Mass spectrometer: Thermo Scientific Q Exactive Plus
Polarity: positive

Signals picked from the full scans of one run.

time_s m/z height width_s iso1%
685 713.418 4.9e5 2 -
685 500.054 4.7e5 3 -
685 535.566 4.4e5 6 -
685 527.053 4.4e5 6 -
685 607.312 3.2e6 4 38
685 469.110 3.1e6 4 23
685 566.093 2.1e6 3 -
685 555.086 1.5e6 3 -
685 554.835 1.5e6 6 73
685 237.076 1.1e6 4 -
685 733.769 8.4e5 4 95
685 553.322 6.7e5 6 -
685 548.815 5.5e5 6 -
685 542.316 5.2e5 6 -
685 550.829 5.1e5 6 -
685 538.059 5.0e5 6 -
685 385.091 4.9e5 4 -
686 577.099 1.6e6 6 -
686 576.848 1.5e6 6 71
686 565.842 1.3e6 6 75
686 510.809 8.1e5 3 36
686 748.444 8.1e5 3 101
686 511.060 7.0e5 3 -
686 635.700 6.5e5 8 -
686 559.821 6.3e5 6 -
686 572.591 5.8e5 6 94
686 564.330 5.7e5 5 -
686 549.066 5.3e5 6 -
686 564.078 5.1e5 6 82
686 577.600 5.0e5 6 -
686 349.201 4.8e5 3 -
686 561.585 4.7e5 6 -
686 566.594 4.6e5 6 -
687 588.105 1.9e6 6 -
687 587.854 1.7e6 6 60
687 532.822 9.6e5 4 80
687 522.066 9.1e5 5 -
687 521.816 7.3e5 5 66
687 687.385 6.8e5 4 -
687 579.341 6.5e5 5 60
687 575.336 6.0e5 6 -
687 571.079 5.9e5 5 -
687 650.376 5.8e5 7 98
687 665.051 5.6e5 7 -
687 575.085 5.5e5 5 82
687 560.073 5.4e5 5 -
687 763.119 4.9e5 3 106
687 579.592 4.9e5 5 -
687 576.363 4.5e5 3 -
687 528.816 4.4e5 6 -
688 398.342 3.1e6 3 31
688 599.112 1.8e6 6 36
688 609.868 1.4e6 6 68
688 598.861 1.4e6 6 101
688 533.073 1.1e6 4 -
688 258.161 1.0e6 3 25
688 597.348 6.6e5 3 -
688 582.085 6.6e5 6 -
688 594.855 6.4e5 6 -
688 605.611 5.8e5 3 73
688 586.342 5.8e5 6 -
688 586.092 5.8e5 5 80
688 259.097 5.7e5 4 -
688 598.376 5.3e5 3 -
688 597.599 5.3e5 3 -
688 590.599 5.1e5 5 -
688 592.841 5.0e5 6 73
688 539.572 4.8e5 6 91
688 531.059 4.6e5 6 -
688 777.795 4.6e5 3 99
688 594.604 4.6e5 6 77
689 621.125 1.8e6 6 -
689 620.874 1.6e6 5 76
689 610.119 1.5e6 6 38
689 616.869 7.0e5 4 -
689 608.355 6.9e5 4 -
689 593.092 6.8e5 6 -
689 604.098 6.0e5 2 -
689 605.862 5.8e5 5 -
689 612.612 5.7e5 5 -
689 546.573 5.0e5 5 -
689 525.561 4.8e5 3 -
689 603.847 4.7e5 4 83
689 601.606 4.5e5 5 -
689 561.836 4.4e5 6 -
689 632.132 1.5e6 5 42
689 643.138 1.3e6 6 47
689 642.887 1.2e6 4 96
689 631.881 1.1e6 5 91
689 550.340 6.6e5 3 -
689 602.356 5.2e5 6 -
689 626.111 5.1e5 3 -
689 536.568 5.1e5 3 -
689 547.574 4.9e5 5 -
689 731.412 4.8e5 5 -
689 627.874 4.8e5 4 54
689 623.618 4.7e5 5 -
689 638.882 4.6e5 5 -
690 508.181 1.6e6 4 30
690 665.151 1.5e6 4 -
690 654.145 1.4e6 5 -
690 664.900 1.1e6 4 108
690 653.894 1.1e6 4 98
690 558.581 6.2e5 6 -
690 558.330 5.9e5 6 -
690 583.598 5.8e5 5 -
690 547.323 5.2e5 6 76
690 641.374 4.9e5 2 -
690 665.652 4.7e5 4 -
690 591.353 4.6e5 10 88
690 536.314 4.5e5 7 65
690 645.632 4.4e5 3 -
691 491.155 1.3e6 4 -
691 513.136 1.2e6 4 -
691 676.158 1.0e6 4 -
691 698.171 8.5e5 3 -
691 687.415 7.7e5 5 -
691 675.906 7.5e5 4 126
691 440.322 7.0e5 8 22
691 580.594 5.9e5 6 -
691 591.600 5.9e5 6 -
691 569.337 5.5e5 6 -
691 569.587 5.4e5 6 -
691 613.614 5.0e5 6 44
691 635.379 4.4e5 10 91
691 624.367 4.4e5 6 93
691 522.969 4.4e5 8 -
692 379.296 1.2e6 3 -
692 709.177 7.4e5 4 -
692 561.943 6.1e5 4 -
692 697.920 5.7e5 4 119
692 537.645 5.6e5 2 71
692 720.435 5.5e5 4 -
692 720.184 5.4e5 4 -
692 624.620 5.1e5 5 -
692 580.341 4.7e5 7 79
692 602.607 4.7e5 5 -
692 635.626 4.6e5 6 -
692 580.156 4.5e5 4 -
692 566.133 4.4e5 4 -
693 110.020 2.0e6 154 -
693 579.754 8.1e5 5 -
693 588.559 7.9e5 5 -
693 154.990 6.9e5 190 -
693 373.274 6.5e5 5 -
693 597.164 6.4e5 5 -
693 588.760 6.2e5 5 -
693 544.533 5.5e5 5 -
693 300.160 5.5e5 3 -
693 553.137 5.4e5 5 -
693 613.363 5.3e5 6 72
693 623.309 5.3e5 5 -
693 657.640 5.0e5 5 -
693 535.728 4.8e5 3 -
693 544.734 4.7e5 3 -
693 355.263 3.5e6 4 23
693 614.975 9.3e5 4 -
693 606.170 8.6e5 4 -
693 562.144 8.3e5 5 -
693 623.981 8.2e5 3 -
693 597.566 8.1e5 5 -
693 570.949 7.7e5 5 -
693 597.366 7.0e5 4 -
693 615.176 6.9e5 4 -
693 553.539 6.7e5 4 -
693 562.345 6.6e5 6 -
693 632.786 6.6e5 4 -
693 579.955 6.4e5 4 -
693 553.340 6.3e5 4 -
693 570.748 6.3e5 4 -
693 579.554 5.8e5 4 -
693 605.969 5.8e5 4 -
693 646.633 5.5e5 5 -
693 566.996 5.4e5 2 -
693 623.579 4.9e5 3 -
693 557.328 4.9e5 10 -
693 552.320 4.8e5 7 83
693 632.989 4.5e5 3 -
694 407.279 2.3e6 3 -
694 632.586 8.3e5 3 -
694 623.780 7.7e5 4 -
694 641.592 7.1e5 4 -
694 606.372 6.8e5 5 -
694 650.196 6.1e5 4 -
694 650.398 6.0e5 4 -
694 668.007 5.8e5 2 -
694 641.190 5.7e5 4 -
694 667.807 5.4e5 3 -
694 614.775 5.3e5 4 -
694 676.612 4.6e5 3 -
694 581.671 4.5e5 3 93
694 658.801 4.5e5 3 -
695 552.207 1.6e6 4 -
695 557.163 1.1e6 3 -
695 659.002 5.5e5 3 -
695 535.181 5.4e5 3 -
695 601.354 5.4e5 10 -
695 573.745 4.4e5 4 -
695 596.681 4.4e5 3 -
696 419.316 1.0e6 2 -
696 454.353 9.5e5 2 -
696 401.305 4.6e5 2 -
697 632.890 4.4e5 3 58
697 596.235 1.3e6 3 29
697 271.169 1.1e6 2 -
697 437.327 6.3e5 3 -
698 260.259 1.0e6 2 -
698 302.176 6.9e5 3 -
698 553.295 5.9e5 2 -
700 400.358 1.1e6 3 31
700 357.280 1.9e6 3 28
700 640.261 1.1e6 4 33
701 259.169 3.0e6 4 29
701 591.318 9.7e5 4 35
701 517.331 4.4e5 4 -
702 684.286 2.2e6 3 38
702 359.258 1.1e6 4 -
702 412.306 9.7e5 2 -
702 341.248 7.7e5 2 -
702 368.189 6.3e5 3 -
702 562.086 4.5e5 3 -
703 728.312 1.7e6 3 33
705 772.338 1.0e6 3 39
706 816.364 8.5e5 4 42
706 860.391 8.4e5 4 44
707 398.342 4.7e5 3 39
708 904.417 6.5e5 3 49
709 542.290 1.5e6 3 -
709 439.213 7.5e5 3 -
709 948.443 5.6e5 3 -
710 549.278 2.4e6 5 59
710 461.226 8.4e5 3 -
710 328.142 6.8e5 2 -
710 1036.495 4.6e5 3 -
710 510.239 4.6e5 5 48
710 571.291 2.7e6 5 59
710 562.778 9.2e5 6 58
710 483.239 8.7e5 3 -
710 540.765 8.1e5 5 60
710 554.265 7.0e5 5 57
710 532.251 5.7e5 5 65
711 615.317 2.9e6 4 52
711 593.304 2.6e6 4 66
711 527.265 1.3e6 5 43
711 591.318 1.1e6 5 -
711 505.252 1.1e6 3 43
711 606.805 6.9e5 4 71
711 584.791 6.4e5 4 77
711 395.264 6.1e5 7 -
711 598.290 5.4e5 4 80
711 576.278 5.3e5 4 71
711 620.305 4.7e5 3 -
711 518.752 4.5e5 5 80
712 272.177 2.8e6 3 30
712 483.252 2.4e6 5 -
712 637.330 2.3e6 5 63
712 681.356 2.2e6 4 58
712 659.343 2.1e6 3 64
712 412.290 1.9e6 6 18
712 703.369 1.7e6 4 70
712 291.170 1.5e6 4 -
712 442.210 1.2e6 4 -
712 628.817 6.8e5 4 -
712 941.009 6.2e5 3 -
712 672.843 4.7e5 4 -
712 694.856 4.6e5 3 -
712 650.829 4.6e5 3 -
713 295.144 3.1e6 4 18
713 725.382 1.4e6 3 82
713 769.407 1.2e6 3 61
713 747.395 1.1e6 4 89
713 791.421 1.0e6 3 74
713 166.086 5.3e5 5 -
713 644.319 4.8e5 5 103
714 500.379 2.6e6 8 -
714 555.309 2.1e6 2 -
714 607.002 9.5e5 6 117
714 813.433 7.9e5 3 85
714 592.324 7.6e5 6 89
714 835.448 7.0e5 3 83
714 622.308 7.0e5 5 63
714 669.387 6.9e5 4 -
714 531.310 6.8e5 6 -
714 857.458 6.7e5 3 -
714 578.281 6.1e5 5 -
714 702.405 6.1e5 6 -
714 600.293 5.4e5 5 58
714 735.424 4.6e5 4 -
714 666.334 4.5e5 5 86
714 651.363 9.4e5 3 61
714 483.352 9.4e5 8 26
714 636.351 9.1e5 5 104
714 621.678 8.8e5 5 91
714 665.703 8.3e5 5 100
714 695.054 7.4e5 3 103
714 710.064 7.0e5 3 -
714 680.714 6.4e5 5 -
714 658.129 6.4e5 4 46
714 669.136 6.3e5 3 -
714 647.122 6.1e5 6 -
714 724.406 6.1e5 5 -
714 647.373 5.8e5 4 -
714 768.432 5.7e5 4 -
714 680.142 5.3e5 3 -
714 691.147 5.1e5 4 -
714 712.910 5.1e5 5 70
714 754.426 4.9e5 3 -
714 739.080 4.8e5 3 136
714 783.441 4.7e5 3 -
715 577.652 7.8e5 4 94
715 614.353 5.9e5 3 -
715 563.311 5.4e5 4 -
715 250.178 5.1e5 7 -
715 602.846 5.0e5 3 103
715 624.859 5.0e5 3 -
715 635.865 4.4e5 3 -
718 710.404 1.5e6 5 -
719 662.387 1.4e6 5 -
719 661.374 1.2e6 5 -
719 694.401 1.2e6 6 -
719 653.380 9.2e5 7 -
719 187.126 8.3e5 129 -
719 514.358 6.2e5 7 -
720 373.273 3.4e6 5 -
720 97.425 2.5e6 5 -
720 699.408 6.8e5 10 -
721 260.258 1.7e6 5 -
721 101.060 5.3e5 9 -
722 485.268 2.3e6 2 -
722 338.217 1.6e6 4 -
722 171.149 1.5e6 156 -
722 370.204 1.1e6 2 -
722 753.430 6.8e5 4 -
722 409.279 5.6e5 5 -
722 676.388 5.1e5 9 -
723 426.306 1.7e6 5 22
723 650.375 5.1e5 5 -
723 676.134 4.9e5 4 -
724 450.378 9.5e5 2 -
724 807.448 5.1e5 2 -
725 288.253 4.1e6 3 -
725 385.310 3.2e6 3 28
725 421.331 1.1e6 3 -
725 479.337 4.6e5 4 -
725 107.085 4.6e5 5 -
725 523.363 4.4e5 5 -
725 544.304 1.7e6 2 36
725 135.080 1.7e6 5 -
725 498.363 8.1e5 7 34
725 690.045 4.6e5 3 -
726 225.196 4.9e5 3 -
727 273.185 3.4e6 3 32
727 302.215 1.9e6 2 -
727 545.360 5.2e5 3 -
727 316.284 4.6e5 3 -
727 621.291 4.4e5 3 -
728 254.248 6.3e5 2 -
728 410.274 4.4e5 5 -
729 297.185 5.9e5 2 -
729 482.347 4.8e5 3 -
730 300.290 1.3e6 3 -
730 409.295 5.2e5 3 -
731 332.316 2.5e6 3 21
731 484.363 8.7e5 3 -
731 431.316 6.6e5 3 -
732 461.144 4.8e5 3 -
732 453.357 1.1e6 2 -
732 277.180 5.8e5 3 -
732 417.336 4.9e5 2 -
732 478.171 4.6e5 3 -
733 373.274 2.9e6 3 26
733 426.321 2.6e6 3 28
733 355.263 1.2e6 3 -
735 200.237 1.9e6 6 14
735 695.133 4.4e5 3 -
736 256.263 1.7e6 4 15
736 673.120 4.7e5 2 -
736 418.212 2.0e6 3 29
736 424.290 4.8e5 6 -
737 773.743 5.3e5 5 110
738 409.162 1.0e6 3 -
738 744.392 9.8e5 3 122
738 401.341 9.5e5 3 -
738 759.068 9.4e5 3 82
738 383.330 7.9e5 7 -
738 419.352 4.5e5 4 -
739 399.325 1.5e6 5 33
739 172.169 1.3e6 3 -
739 332.316 1.2e6 3 -
739 715.043 1.2e6 3 100
739 700.367 1.2e6 4 120
739 685.692 1.1e6 4 102
739 417.336 1.1e6 4 38
739 302.269 1.1e6 2 -
739 357.278 1.0e6 6 -
739 729.718 8.7e5 4 136
739 258.279 6.9e5 6 -
739 778.737 5.0e5 5 -
739 381.315 4.5e5 4 -
740 385.378 2.3e6 2 -
